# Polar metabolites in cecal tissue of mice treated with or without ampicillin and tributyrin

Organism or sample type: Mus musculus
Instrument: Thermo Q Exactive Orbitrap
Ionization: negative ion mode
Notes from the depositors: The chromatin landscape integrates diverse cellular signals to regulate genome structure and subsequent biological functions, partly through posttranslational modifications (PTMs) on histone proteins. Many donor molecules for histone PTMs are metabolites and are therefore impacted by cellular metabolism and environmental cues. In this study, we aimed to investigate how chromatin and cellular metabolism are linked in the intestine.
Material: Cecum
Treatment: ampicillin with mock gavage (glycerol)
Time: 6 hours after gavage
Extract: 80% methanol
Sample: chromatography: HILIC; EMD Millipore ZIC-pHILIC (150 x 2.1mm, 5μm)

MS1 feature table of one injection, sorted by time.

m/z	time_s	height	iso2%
274.177	775	7.7e4	-
374.103	775	4.0e4	-
370.088	775	3.7e4	-
472.150	775	3.8e4	-
84.009	777	1.8e5	-
162.041	777	4.9e4	-
238.994	777	4.7e4	-
535.110	777	6.5e4	6
627.194	777	4.3e4	-
177.040	778	1.7e5	-
175.072	778	5.2e4	-
559.204	779	2.5e5	4
816.308	779	6.5e4	-
712.257	779	5.2e4	5
455.153	779	5.0e4	-
164.039	780	1.8e5	-
78.959	780	5.7e4	-
170.052	780	4.2e4	-
171.006	782	1.7e5	-
155.002	782	5.2e4	-
644.269	783	2.4e5	5
775.338	783	1.6e5	7
797.320	783	6.2e4	-
556.191	783	4.7e4	-
111.009	784	1.5e5	-
189.040	784	4.8e4	-
318.096	784	4.1e4	-
226.049	784	4.0e4	-
540.217	784	7.8e4	5
671.288	784	3.9e4	-
245.043	786	9.8e4	-
175.061	786	4.1e4	-
66.010	786	3.7e4	-
211.083	786	3.5e4	-
784.151	786	2.6e5	8
649.305	786	1.5e5	6
518.235	786	6.0e4	4
72.993	788	1.3e5	-
88.014	788	5.8e4	-
212.023	788	3.9e4	-
